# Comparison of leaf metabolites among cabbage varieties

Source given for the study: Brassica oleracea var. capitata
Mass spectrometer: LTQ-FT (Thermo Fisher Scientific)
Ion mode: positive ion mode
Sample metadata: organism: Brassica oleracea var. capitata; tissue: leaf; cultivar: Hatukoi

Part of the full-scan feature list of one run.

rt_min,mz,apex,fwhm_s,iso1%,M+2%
31.78,834.909,8.6e3,19,-,-
31.82,728.522,9.2e3,11,-,-
31.85,266.232,4.4e4,40,-,-
31.88,380.037,1.9e4,36,-,-
31.88,224.185,1.6e4,9,-,-
31.88,359.749,1.4e4,132,-,-
31.91,308.000,2.0e4,28,-,-
31.91,1101.618,1.5e4,128,-,-
31.91,215.849,1.0e4,7,-,-
31.91,657.265,8.8e3,40,-,-
31.94,142.097,1.2e4,30,-,-
31.97,381.035,3.2e4,21,-,-
31.97,199.029,8.8e3,46,-,-
32.00,224.185,1.7e4,28,-,-
32.00,539.622,1.7e4,128,-,-
32.00,545.943,1.4e4,13,-,-
32.00,1101.735,1.3e4,44,-,-
32.00,611.276,8.6e3,23,-,-
32.07,269.809,1.3e4,34,-,-
32.10,199.029,1.1e4,15,-,-
32.10,179.876,9.0e3,21,-,-
32.10,376.021,8.5e3,40,-,-
32.13,687.495,1.7e4,131,-,-
32.13,315.093,1.3e4,25,-,-
32.16,249.206,2.2e4,9,-,-
32.16,926.466,1.9e4,9,-,-
32.16,235.173,7.8e3,34,-,-
32.19,381.035,3.6e4,13,-,-
32.19,224.185,1.5e4,11,-,-
32.23,382.029,2.3e4,17,-,-
32.26,308.000,1.3e4,13,-,-
32.32,539.612,1.3e4,35,-,-
32.32,812.419,1.2e4,36,-,-
32.32,540.603,1.1e4,31,-,-
32.32,834.407,1.0e4,19,-,-
32.35,612.289,1.1e4,19,-,-
32.38,551.351,3.1e4,75,-,-
32.38,241.074,1.3e4,29,-,-
32.38,640.286,8.6e3,61,-,-
32.41,343.295,4.2e4,8,-,-
32.41,704.522,9.8e3,21,-,-
32.45,381.035,3.5e4,14,-,-
32.45,726.346,1.2e4,17,-,-
32.48,626.279,9.7e3,19,-,-
32.48,239.212,9.3e3,44,-,-
32.51,539.630,1.3e4,29,-,-
32.51,1126.687,1.3e4,74,-,-
32.54,377.047,1.2e4,27,-,-
32.58,308.000,2.0e4,27,-,-
32.58,1104.708,1.4e4,17,-,-
32.61,382.029,2.9e4,15,-,-
32.61,819.416,1.4e4,21,-,-
32.64,249.206,2.0e4,19,-,-
32.67,266.232,4.2e4,77,-,-
32.67,1119.648,1.5e4,94,-,-
32.70,215.850,1.3e4,31,-,-
32.70,612.289,1.0e4,13,-,-
32.74,551.853,2.2e4,155,-,-
32.74,309.997,1.4e4,21,-,-
32.74,657.264,1.0e4,15,-,-
32.74,324.207,1.0e4,84,-,-
32.74,695.463,9.1e3,20,-,-
32.74,810.956,8.2e3,56,-,-
32.74,546.278,7.6e3,11,-,-
32.77,241.074,1.2e4,19,-,-
32.77,688.499,8.7e3,78,-,-
32.80,610.273,2.0e4,39,-,-
32.80,223.470,8.9e3,12,-,-
32.83,224.185,1.6e4,23,-,-
32.83,1124.614,8.4e3,21,-,-
32.87,269.809,1.2e4,23,-,-
32.87,469.347,1.0e4,20,-,-
32.87,266.228,9.4e3,76,-,-
32.90,382.029,2.5e4,16,-,-
32.90,380.040,1.5e4,29,-,-
32.90,539.623,1.4e4,21,-,-
32.90,703.510,9.6e3,19,-,-
32.90,381.027,8.0e3,44,-,-
32.93,381.035,3.5e4,33,-,-
32.96,1119.766,8.5e3,65,-,-
33.00,359.750,1.4e4,58,-,-
33.03,811.439,7.6e3,61,-,-
33.06,382.029,2.5e4,15,-,-
33.06,612.288,1.1e4,29,-,-
33.06,626.278,9.7e3,19,-,-
33.12,541.280,2.9e4,25,-,-
33.15,249.206,1.8e4,44,-,-
33.15,835.534,1.2e4,27,-,-
33.15,198.185,9.4e3,27,-,-
33.15,1124.723,7.8e3,36,-,-
33.22,545.943,1.4e4,32,-,-
33.22,377.046,9.4e3,25,-,-
33.25,224.185,1.4e4,12,-,-
33.25,728.366,9.8e3,48,-,-
33.28,819.415,1.1e4,17,-,-
33.31,811.903,1.5e4,52,-,-
33.31,269.812,1.3e4,61,-,-
33.34,308.000,1.8e4,11,-,-
33.34,539.624,1.5e4,19,-,-
33.34,540.927,1.0e4,34,-,-
